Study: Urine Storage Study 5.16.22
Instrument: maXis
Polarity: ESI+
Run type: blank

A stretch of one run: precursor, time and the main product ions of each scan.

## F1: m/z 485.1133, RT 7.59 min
485.1126 (999)

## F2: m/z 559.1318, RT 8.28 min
123.0417 (38), 559.1316 (999)

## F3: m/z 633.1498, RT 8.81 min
123.0415 (15), 223.0603 (19), 224.0636 (11), 225.0576 (13), 295.1131 (10), 355.0681 (13), 356.0640 (10), 357.0705 (54), 358.0695 (16), 359.0695 (11), 633.1498 (999)

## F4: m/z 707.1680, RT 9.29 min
123.0434 (9), 209.0799 (6), 223.0624 (15), 225.0492 (7), 226.0492 (5), 237.1117 (7), 255.1186 (5), 282.0434 (5), 285.0081 (8), 287.0040 (6), 295.1204 (5), 299.0606 (16), 300.0602 (11), 301.0610 (18), 329.1602 (8), 343.0199 (10), 355.0704 (21), 356.0667 (9), 357.0675 (17), 358.0688 (9), 359.0318 (7), 361.0287 (13), 371.1026 (7), 373.0959 (7), 385.1858 (5), 429.0885 (5), 432.0932 (7), 707.1675 (999)

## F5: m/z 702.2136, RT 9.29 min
73.0473 (104), 149.0459 (112), 167.0552 (107), 223.0648 (347), 224.0622 (64), 225.0430 (246), 266.9985 (64), 281.0486 (103), 285.0087 (349), 286.0091 (91), 297.0814 (70), 299.0621 (508), 300.0630 (195), 301.0606 (64), 303.0207 (58), 341.0161 (151), 355.0704 (999), 356.0708 (300), 357.0663 (264), 359.0285 (461), 360.0306 (121), 361.0256 (104), 371.1051 (163), 372.0978 (76), 429.0936 (111), 430.0912 (59), 445.1250 (58), 699.5527 (85)

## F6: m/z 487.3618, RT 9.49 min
123.0417 (73), 165.0948 (55), 177.0899 (52), 237.1203 (53), 255.1267 (63), 277.2170 (65), 487.3611 (999)

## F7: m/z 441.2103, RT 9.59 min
121.0645 (536), 123.0417 (597), 181.0841 (474), 183.0620 (876), 193.0852 (458), 237.1115 (999), 251.1293 (832), 439.2311 (742)

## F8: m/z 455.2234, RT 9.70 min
123.0412 (999), 137.0555 (500), 193.0842 (973), 197.0783 (993), 209.0757 (717), 211.0951 (890), 239.0902 (563), 251.1655 (634), 252.1281 (615), 253.1042 (852), 267.1206 (653), 395.1696 (532), 453.3608 (960)

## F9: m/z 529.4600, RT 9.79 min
123.0408 (190), 133.0891 (55), 137.0597 (89), 165.0570 (57), 179.0670 (52), 181.0865 (190), 195.1019 (81), 197.0810 (63), 209.0796 (129), 223.0928 (67), 237.1140 (90), 251.1268 (69), 255.1246 (79), 281.1326 (52), 309.1688 (62), 527.4414 (182), 529.4579 (999)

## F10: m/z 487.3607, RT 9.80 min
137.0572 (101), 181.0869 (53), 197.0807 (74), 223.0964 (40), 240.1030 (41), 311.1487 (40), 487.3605 (999)

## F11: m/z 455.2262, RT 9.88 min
123.0420 (597), 135.0807 (338), 136.0466 (305), 137.0581 (481), 164.0736 (284), 197.0781 (528), 209.0780 (999), 237.1130 (658), 251.1294 (277), 255.1225 (381), 265.1063 (374), 267.1179 (341), 279.1353 (291), 295.1492 (424), 453.3961 (542), 455.2295 (302)

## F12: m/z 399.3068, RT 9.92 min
95.0870 (45), 121.0642 (43), 123.0428 (64), 149.1332 (56), 193.0790 (37), 197.0779 (34), 209.0806 (43), 237.1169 (44), 253.1382 (43), 338.3387 (45), 399.3084 (999)

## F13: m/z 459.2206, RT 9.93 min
109.1030 (56), 137.0568 (129), 153.0551 (52), 179.0683 (125), 181.0845 (73), 197.0797 (146), 209.0815 (52), 255.1182 (124), 269.1383 (54), 311.1483 (86), 457.3499 (999), 459.2157 (64)

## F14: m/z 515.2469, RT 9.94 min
114.0684 (356), 121.0627 (283), 123.0403 (999), 124.0498 (267), 163.0750 (471), 179.0694 (544), 181.0818 (582), 195.0972 (360), 197.0785 (398), 209.0795 (398), 210.0853 (258), 211.0947 (366), 237.1129 (512), 251.1258 (305), 253.1033 (312)

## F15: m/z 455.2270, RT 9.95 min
123.0417 (631), 123.0815 (601), 137.0586 (484), 181.0842 (999), 195.1009 (445), 197.0777 (605), 207.1032 (510), 209.0769 (610), 211.0989 (372), 221.1150 (355), 237.1121 (363), 239.0881 (333), 255.1225 (329), 263.1251 (389), 265.1040 (658), 267.1213 (420), 295.1562 (631), 313.1201 (337), 325.1564 (337), 453.3822 (329)

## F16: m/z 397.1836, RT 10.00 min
89.0595 (412), 121.0651 (679), 123.0421 (860), 183.0649 (469), 209.0786 (999), 223.0965 (546), 237.1114 (494), 267.1254 (608), 307.1890 (479), 338.3424 (808), 349.2039 (397), 395.1669 (448), 395.2068 (515), 395.2651 (433)

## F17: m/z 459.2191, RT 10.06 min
123.0430 (154), 181.0833 (52), 197.0787 (103), 211.0944 (49), 237.1126 (52), 269.1339 (59), 311.1519 (57), 329.1608 (53), 333.2857 (46), 457.2391 (46), 457.3512 (999)

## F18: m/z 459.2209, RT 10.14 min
114.0662 (58), 123.0408 (160), 137.0565 (56), 181.0819 (60), 209.0774 (111), 255.1219 (68), 269.1352 (52), 329.1606 (46), 457.3501 (999)

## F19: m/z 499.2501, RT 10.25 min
121.0621 (222), 123.0412 (999), 163.0717 (241), 179.0705 (505), 181.0839 (489), 193.0800 (310), 195.0652 (220), 195.1008 (379), 209.0775 (458), 223.0924 (228), 235.1340 (209), 237.1094 (557), 239.1234 (291), 251.1264 (318), 253.1031 (494), 255.1160 (255), 265.1104 (233), 309.1644 (225), 497.2759 (335), 499.2521 (456)

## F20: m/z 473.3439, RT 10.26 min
109.1055 (39), 121.0627 (38), 123.0394 (90), 123.0781 (58), 137.0594 (53), 165.0517 (35), 179.0684 (96), 181.0863 (64), 183.0629 (41), 193.0824 (53), 197.0785 (58), 209.0806 (61), 237.1094 (32), 255.1185 (44), 471.3602 (71), 473.3442 (999)

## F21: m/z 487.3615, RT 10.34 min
123.0421 (98), 137.0588 (32), 138.0648 (32), 179.0929 (35), 197.0744 (37), 209.0778 (78), 221.1185 (33), 223.0943 (35), 237.1067 (34), 277.2166 (54), 279.1603 (31), 291.1240 (31), 297.1378 (48), 487.3593 (999)

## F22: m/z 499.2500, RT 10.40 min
123.0413 (379), 149.0591 (333), 179.1064 (826), 181.0858 (961), 203.1097 (320), 209.0790 (485), 219.1400 (325), 235.1307 (455), 237.1087 (999), 255.1168 (721), 295.1561 (637), 497.2789 (519)

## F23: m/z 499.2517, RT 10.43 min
109.1003 (245), 123.0423 (999), 137.0564 (284), 177.0885 (290), 181.0873 (430), 183.0633 (273), 191.1091 (242), 195.0990 (239), 197.0773 (585), 209.0777 (439), 222.1191 (259), 225.0715 (245), 251.0917 (256), 253.1062 (214), 293.1730 (259), 295.1503 (310), 311.1457 (259), 497.2665 (284)

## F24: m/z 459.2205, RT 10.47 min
123.0439 (79), 135.0798 (54), 137.0586 (83), 181.0789 (53), 195.1003 (82), 197.0804 (79), 211.0949 (45), 237.1137 (43), 255.1189 (67), 275.1117 (35), 297.1364 (35), 457.2681 (45), 457.3499 (999)

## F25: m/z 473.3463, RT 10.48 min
123.0426 (70), 137.0633 (40), 165.0546 (62), 165.0884 (46), 179.1090 (41), 181.0840 (63), 209.0784 (80), 471.2275 (44), 471.3149 (36), 471.3431 (46), 473.3467 (999)

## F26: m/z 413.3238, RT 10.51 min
123.0406 (119), 209.0768 (41), 237.1102 (41), 255.1227 (90), 269.1345 (44), 283.1152 (48), 413.3244 (999)

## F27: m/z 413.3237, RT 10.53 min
114.0649 (88), 121.0625 (64), 123.0435 (76), 179.0658 (63), 181.0841 (125), 193.1245 (50), 197.0775 (53), 207.0946 (51), 209.0788 (116), 251.0873 (46), 267.1203 (64), 411.1989 (110), 413.3230 (999)

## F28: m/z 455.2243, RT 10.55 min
123.0435 (548), 125.0195 (483), 137.0575 (959), 138.0641 (318), 181.0840 (552), 191.0663 (483), 193.0824 (350), 195.0971 (314), 197.0804 (383), 209.0786 (999), 211.0974 (403), 237.1085 (495), 295.1545 (660), 325.1644 (769), 453.2506 (387), 453.3531 (395)

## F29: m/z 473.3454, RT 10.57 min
107.0856 (44), 114.0666 (56), 123.0427 (73), 137.0612 (88), 137.0970 (82), 181.0869 (48), 195.0994 (57), 198.0903 (50), 209.0877 (45), 211.0911 (73), 237.1118 (56), 255.1219 (58), 471.3326 (58), 471.3647 (59), 473.3459 (999)

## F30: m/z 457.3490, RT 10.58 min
123.0415 (102), 181.0813 (65), 193.0854 (41), 195.1015 (47), 197.0816 (62), 209.0802 (36), 221.0809 (30), 221.1191 (31), 235.1304 (41), 237.1066 (40), 267.1208 (46), 455.3332 (39), 457.3515 (999)

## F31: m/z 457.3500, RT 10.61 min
121.0643 (68), 123.0420 (171), 124.0483 (50), 137.0555 (67), 139.0723 (45), 183.0654 (47), 193.0833 (48), 197.0750 (80), 209.0797 (67), 255.1188 (54), 271.1203 (47), 283.1145 (55), 457.3511 (999)

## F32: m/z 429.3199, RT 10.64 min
123.0427 (105), 181.0829 (43), 209.0806 (77), 217.1111 (39), 255.1206 (40), 427.3034 (50), 429.3199 (999)

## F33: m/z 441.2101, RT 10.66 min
121.0644 (283), 123.0416 (999), 123.0794 (229), 137.0571 (536), 163.0740 (206), 165.0909 (324), 181.0823 (924), 193.0854 (258), 197.0808 (399), 197.1095 (214), 209.0800 (299), 223.0960 (404), 237.0702 (237), 237.1089 (443), 251.1324 (296), 255.1230 (366), 295.1549 (224), 309.1296 (198), 311.1457 (229), 365.1975 (240), 381.1909 (342), 439.1820 (224)

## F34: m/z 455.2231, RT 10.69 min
123.0412 (573), 137.0581 (551), 165.0476 (693), 179.1046 (457), 181.0852 (595), 191.0668 (360), 193.0853 (755), 195.0997 (581), 209.0774 (999), 210.0903 (506), 235.1286 (373), 237.1112 (559), 249.1112 (342), 265.1014 (364), 267.1204 (644), 295.1504 (710), 323.1468 (351), 452.3022 (400), 453.2237 (453), 453.2924 (351)

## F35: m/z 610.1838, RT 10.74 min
73.0477 (42), 147.0660 (59), 149.0455 (123), 167.0563 (105), 221.0851 (122), 222.0815 (46), 239.0955 (389), 240.0967 (67), 266.9991 (96), 281.0524 (104), 282.0551 (37), 285.0098 (334), 286.0100 (80), 287.0093 (49), 299.0630 (401), 300.0629 (82), 301.0585 (50), 344.9770 (70), 355.0706 (999), 356.0713 (360), 357.0694 (198), 400.9869 (93), 401.9873 (45), 415.0359 (75), 418.9986 (141), 419.9987 (44), 420.9929 (38), 489.0540 (43)

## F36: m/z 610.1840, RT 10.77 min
73.0477 (125), 91.0571 (64), 123.0429 (84), 147.0666 (92), 149.0463 (189), 167.0567 (179), 221.0844 (150), 225.0413 (61), 239.0952 (529), 240.0971 (116), 241.0944 (64), 266.9966 (118), 268.0010 (52), 279.1177 (60), 281.0504 (154), 285.0099 (371), 286.0110 (67), 299.0630 (471), 300.0622 (164), 301.0598 (72), 344.9774 (95), 355.0694 (999), 356.0721 (346), 357.0679 (285), 400.9821 (124), 415.0364 (80), 418.9937 (142), 419.9916 (77)

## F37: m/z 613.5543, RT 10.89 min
123.0430 (83), 137.0602 (30), 177.0868 (33), 181.0833 (33), 183.0618 (30), 193.0840 (30), 195.0996 (23), 197.0786 (50), 209.0788 (63), 211.0970 (26), 223.0974 (34), 235.1330 (25), 251.1237 (25), 253.1434 (24), 293.1761 (22), 309.1645 (21), 311.1489 (23), 323.1427 (27), 329.1562 (32), 611.3575 (22), 611.5239 (218), 613.5540 (999)

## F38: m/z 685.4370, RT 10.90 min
685.4368 (999)

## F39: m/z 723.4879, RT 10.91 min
439.2054 (40), 495.2662 (211), 496.2716 (83), 551.3285 (251), 552.3339 (104), 607.3911 (250), 608.3960 (89), 609.3961 (20), 663.4538 (186), 664.4566 (78), 665.4619 (20), 685.4363 (999), 686.4398 (310), 687.4455 (33)

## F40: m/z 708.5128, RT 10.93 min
123.0423 (153), 138.0680 (41), 179.1036 (42), 181.0843 (53), 197.0794 (56), 219.0998 (44), 223.0993 (43), 249.1033 (43), 251.1270 (42), 271.1169 (51), 425.2209 (39), 439.2046 (207), 440.2050 (51), 495.2663 (955), 496.2698 (308), 551.3304 (999), 552.3324 (459), 553.3358 (74), 607.3931 (814), 608.3509 (44), 608.3971 (260), 609.4042 (56), 663.3759 (40), 663.4532 (709), 664.4516 (342), 665.4515 (144), 687.4768 (58), 708.5057 (184)

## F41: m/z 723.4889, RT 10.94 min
439.2044 (54), 495.2687 (192), 496.2715 (85), 551.3277 (217), 552.3307 (87), 553.3367 (21), 607.3923 (200), 608.3950 (97), 663.4544 (133), 664.4570 (46), 685.4371 (999), 686.4407 (332), 687.4436 (39), 721.5073 (25)

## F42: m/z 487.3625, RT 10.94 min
123.1203 (29), 137.0569 (26), 179.1105 (38), 209.0797 (97), 237.1183 (46), 277.2068 (26), 485.3510 (26), 487.3623 (999)

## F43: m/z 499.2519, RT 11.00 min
121.0613 (349), 123.0411 (999), 137.0573 (450), 137.0966 (264), 139.0388 (290), 177.0920 (290), 179.1058 (248), 181.0832 (885), 193.0834 (327), 197.0855 (375), 209.0787 (516), 211.0989 (255), 221.1175 (464), 223.0955 (506), 235.1340 (281), 237.1106 (940), 250.1161 (248), 251.1238 (444), 309.1316 (255), 367.1697 (304), 496.2549 (251), 497.2285 (297), 497.2683 (473)

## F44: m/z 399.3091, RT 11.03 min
95.0889 (41), 123.0424 (66), 125.0232 (48), 165.0128 (49), 165.0918 (49), 193.0867 (49), 195.1014 (60), 197.0808 (45), 209.0774 (80), 227.1279 (42), 237.1119 (70), 255.1288 (113), 397.1837 (75), 397.2161 (54), 399.3113 (999)

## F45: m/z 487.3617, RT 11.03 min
114.0668 (35), 123.0443 (70), 137.0584 (31), 223.0938 (29), 237.1080 (31), 267.1152 (29), 279.1206 (29), 485.3453 (36), 487.3626 (999)

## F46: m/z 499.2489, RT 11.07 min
121.0619 (223), 123.0413 (999), 137.0573 (359), 139.0705 (226), 179.0675 (373), 179.1057 (326), 180.1147 (241), 181.0849 (732), 191.0662 (232), 193.0799 (244), 195.0989 (270), 197.0771 (491), 209.0769 (514), 221.1183 (264), 223.0929 (250), 235.1288 (353), 237.1095 (726), 251.1266 (491), 267.1211 (461), 295.1482 (253), 309.1352 (291), 309.1698 (311), 311.1518 (388), 349.1658 (223), 457.3496 (259), 497.2393 (411), 499.2426 (646)

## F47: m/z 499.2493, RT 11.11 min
123.0413 (999), 137.0567 (363), 179.0694 (277), 181.0853 (645), 195.0990 (354), 209.0747 (395), 235.1269 (297), 237.1067 (654), 251.1260 (312), 253.1391 (244), 265.1062 (434), 267.1205 (473), 279.1588 (291), 281.1315 (244), 295.1496 (428), 297.1279 (235), 309.1696 (562), 311.1449 (309), 497.2605 (407)

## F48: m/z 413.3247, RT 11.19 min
121.0604 (48), 123.0432 (95), 137.0552 (63), 209.0784 (113), 221.1159 (57), 223.0957 (141), 255.1219 (51), 279.1579 (47), 411.1986 (75), 413.3271 (999)

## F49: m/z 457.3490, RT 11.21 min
123.0430 (169), 137.0628 (43), 177.0940 (45), 179.0673 (50), 181.0802 (97), 193.0834 (43), 197.0776 (47), 209.0759 (61), 237.1102 (68), 251.0893 (51), 267.1272 (54), 329.1727 (49), 455.2702 (49), 455.3397 (46), 457.3519 (999)

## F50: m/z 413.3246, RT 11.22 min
123.0404 (85), 197.0759 (85), 209.0783 (102), 223.0949 (74), 255.1243 (56), 267.1249 (91), 281.0999 (63), 411.3153 (54), 413.3238 (999)

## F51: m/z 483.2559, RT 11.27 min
121.0636 (347), 123.0443 (999), 137.0589 (340), 163.0740 (586), 179.0675 (737), 181.0845 (760), 195.1023 (687), 197.0814 (490), 209.0812 (524), 237.1114 (293), 267.1218 (390), 279.1604 (328), 295.1543 (436), 481.2777 (559)
